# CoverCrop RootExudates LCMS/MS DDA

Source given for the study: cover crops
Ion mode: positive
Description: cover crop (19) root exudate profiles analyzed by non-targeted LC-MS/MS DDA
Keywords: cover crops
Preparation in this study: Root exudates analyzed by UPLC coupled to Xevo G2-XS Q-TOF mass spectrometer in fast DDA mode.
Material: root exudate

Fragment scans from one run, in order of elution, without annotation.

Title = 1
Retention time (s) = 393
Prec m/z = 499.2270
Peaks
130.0706 7
145.0544 6
160.0760 11
160.0838 10
194.0733 7
251.1954 20
261.1115 5
297.1896 6
413.2465 24
414.2682 13
455.2608 100
455.2914 8
456.2680 27
482.2975 5

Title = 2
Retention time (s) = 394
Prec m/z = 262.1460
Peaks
58.0657 5
86.0608 8
95.0502 3
107.0492 11
119.0856 2
119.0900 5
135.0814 100
136.0872 7
140.1417 6
140.1501 9
162.0904 2
163.0744 4
180.1017 16
247.1196 3

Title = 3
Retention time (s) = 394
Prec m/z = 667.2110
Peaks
160.0746 6
405.7407 5
443.1238 33
443.1432 40
444.1341 9
474.1451 6
483.7967 5
505.1655 10
506.1763 6
516.1554 4
604.2804 3
605.1873 100
606.1882 38
659.4907 4

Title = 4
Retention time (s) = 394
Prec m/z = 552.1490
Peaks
135.0817 86
136.0929 8
146.1023 9
247.1584 11
324.0571 9
337.1035 8
371.0974 8
416.1239 10
418.1001 35
419.1109 14
458.1313 69
459.1438 10
510.1649 100
511.1822 9

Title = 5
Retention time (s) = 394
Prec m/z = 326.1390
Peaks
149.0244 100
149.0337 22
151.1117 14
160.0771 23
167.0614 65
167.0797 11
168.0617 15
173.0781 12
179.1882 11
190.1338 11
195.0547 19
207.0639 27
286.0898 23
286.1041 13

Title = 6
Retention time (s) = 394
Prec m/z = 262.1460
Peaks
58.0639 2
86.0604 6
86.0673 6
107.0503 8
135.0805 100
136.0818 6
136.0891 6
140.1443 15
147.0690 2
162.0959 2
163.0771 5
180.1055 14
246.1299 3
247.1304 2

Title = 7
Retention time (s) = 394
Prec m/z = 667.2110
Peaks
177.1185 15
409.2040 18
443.1299 92
443.1477 24
444.1394 16
487.3503 16
505.1622 41
505.1798 17
506.1812 32
564.1165 12
603.9496 14
605.1734 69
605.1960 100
606.1968 31

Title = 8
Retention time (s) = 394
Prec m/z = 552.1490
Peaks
135.0818 100
145.0501 13
371.1042 16
418.0957 15
458.1120 20
458.1256 25
458.1392 20
469.1954 13
506.1559 12
510.1584 71
510.1768 22
511.1649 33
521.1682 11
522.2216 12

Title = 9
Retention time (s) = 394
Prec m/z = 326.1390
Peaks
83.0896 11
111.0431 17
117.0641 15
122.0730 11
145.0508 12
147.1935 12
149.0244 100
160.0773 46
167.0605 62
195.0558 17
207.0672 20
241.1283 10
280.1498 21
286.1034 10

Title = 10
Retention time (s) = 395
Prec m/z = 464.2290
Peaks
152.0317 13
160.0761 43
195.0979 27
235.1377 9
257.1092 34
257.1209 14
258.1215 9
259.1299 9
260.0935 100
260.1047 35
335.2221 80
336.2265 17
434.1397 13
435.2774 10

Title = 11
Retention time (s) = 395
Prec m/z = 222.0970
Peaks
107.0918 4
129.0612 6
153.0730 4
165.0700 23
165.0777 8
166.0784 20
167.0770 4
179.0864 3
194.1107 4
206.0968 17
207.1059 100
208.1039 12
208.1248 3
220.1142 16

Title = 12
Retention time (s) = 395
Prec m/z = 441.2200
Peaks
105.0826 4
160.0745 5
167.0663 4
175.1197 3
233.1561 26
279.1950 100
280.1966 9
280.2093 3
288.1404 3
301.1522 4
313.0913 3
381.7065 4
415.1618 3
425.1806 4

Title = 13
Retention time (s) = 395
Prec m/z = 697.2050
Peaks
217.0173 6
297.0805 7
357.1018 2
375.1091 3
377.0495 28
473.1436 19
474.1516 11
504.1496 3
504.1687 7
536.1849 3
635.1972 100
636.1922 19
636.2138 12
672.3203 3

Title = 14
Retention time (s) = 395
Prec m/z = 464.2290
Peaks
160.0784 28
195.1022 11
198.0943 4
231.0983 5
232.1012 6
235.1274 5
245.1083 4
257.1013 5
257.1150 11
260.0943 100
335.2182 14
335.2298 10
336.2198 5
434.1512 12

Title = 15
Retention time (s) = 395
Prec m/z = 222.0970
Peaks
77.0422 4
81.0697 3
163.1120 3
165.0724 18
166.0748 13
166.0832 12
167.0889 4
179.0885 4
192.0921 4
206.0972 16
207.1068 100
208.1062 14
220.1119 11
220.1232 9

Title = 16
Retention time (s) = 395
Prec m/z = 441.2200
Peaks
160.0818 7
226.1922 28
233.1621 22
247.1544 7
262.0988 8
279.1944 100
279.2112 15
280.1913 7
280.2012 8
280.2196 8
282.1328 8
307.2070 7
383.3117 9
441.2137 23

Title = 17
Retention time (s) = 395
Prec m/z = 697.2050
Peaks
160.0823 3
297.0856 5
377.0509 23
378.0563 4
439.2733 3
473.1422 30
474.1607 4
504.1648 3
505.1687 3
535.1870 5
635.1974 100
636.1614 3
636.1966 29
636.2164 11

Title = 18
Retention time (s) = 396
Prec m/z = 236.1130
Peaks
105.0762 3
131.0881 3
204.0913 3
205.0872 3
206.0937 5
207.1142 3
208.1138 10
219.1218 3
220.1084 6
220.1187 16
221.1213 100
222.1235 14
234.1246 3
234.1375 4

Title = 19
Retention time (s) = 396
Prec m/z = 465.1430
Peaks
160.0777 5
217.1106 3
231.0916 4
245.1125 7
257.1118 8
258.1136 4
259.0894 4
260.0960 100
261.0898 3
261.0998 8
265.2360 3
287.1227 3
433.1387 4
434.1509 4

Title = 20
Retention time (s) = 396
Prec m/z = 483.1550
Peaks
114.0916 13
128.0491 10
145.0524 21
160.0785 100
161.0833 7
253.0916 7
257.1064 40
257.1196 23
258.1199 31
291.0994 7
317.1257 7
319.1093 8
331.1148 12
371.1940 8

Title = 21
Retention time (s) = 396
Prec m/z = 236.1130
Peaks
121.1041 3
190.0708 3
206.0977 12
207.1036 4
209.1176 3
220.1062 10
220.1169 12
221.1205 100
222.1240 10
234.1319 3

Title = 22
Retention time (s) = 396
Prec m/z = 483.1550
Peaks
114.0993 21
156.1234 30
160.0771 100
229.0401 29
229.0553 29
244.1027 21
257.1079 92
325.3012 24
352.1526 29
357.0922 23
401.3219 19
421.1739 25
437.2878 20
447.2809 27

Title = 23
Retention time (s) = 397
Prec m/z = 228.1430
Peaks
158.0991 15
171.1031 100
171.1144 37
172.1076 11
182.0869 6
184.1103 18
184.1219 6
185.1141 6
185.1243 15
197.1297 8
199.1362 75
212.0677 14
212.1469 7
213.1558 27

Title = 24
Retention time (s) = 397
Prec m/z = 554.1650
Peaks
107.0488 11
107.0538 6
135.0824 100
136.0844 8
160.0758 13
162.1427 6
165.0918 8
169.0735 4
191.0681 13
191.0814 7
226.0878 5
287.1385 5
339.1232 6
460.1438 11

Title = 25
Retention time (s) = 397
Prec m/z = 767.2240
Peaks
342.8155 3
403.1040 3
419.1217 3
447.0761 100
448.0731 6
448.0861 15
479.1027 4
513.0988 3
585.6451 3
665.5079 5
705.1889 19
705.2238 4
706.1948 7
721.2053 3

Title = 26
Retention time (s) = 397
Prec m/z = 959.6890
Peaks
271.1593 1
288.1301 1
295.1894 1
346.1034 1
541.2751 1
619.8209 1
682.9740 1
685.9885 1
698.3760 1
741.6552 1
768.2977 1
792.7636 1
887.5109 1
959.6811 100

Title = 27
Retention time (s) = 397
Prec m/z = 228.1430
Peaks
129.0743 6
156.0917 7
171.1041 100
172.1052 7
172.1172 6
184.1123 25
184.1236 6
185.1175 11
186.1260 6
188.0609 5
198.1253 7
199.1374 59
200.1399 14
213.1492 24

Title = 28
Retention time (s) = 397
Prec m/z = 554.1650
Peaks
135.0809 100
160.0719 10
160.0819 8
165.0956 7
191.0709 20
251.0630 6
253.1339 10
330.0799 9
339.1257 11
383.1955 6
446.3510 6
449.3177 6
460.1384 7
496.2979 7

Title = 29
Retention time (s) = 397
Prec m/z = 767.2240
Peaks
130.0815 5
273.1119 4
343.0474 5
447.0779 100
448.0710 7
448.0878 14
486.1465 8
571.2026 4
592.3603 4
634.3404 4
705.1871 16
705.2051 8
706.1932 11
715.2761 4

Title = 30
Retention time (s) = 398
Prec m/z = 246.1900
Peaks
105.0332 41
124.0850 23
134.0975 39
134.1088 39
160.1069 28
160.1182 30
161.1181 57
174.1255 100
175.1358 28
189.0529 26
216.0834 54
216.1793 28
231.1944 32
232.2037 53
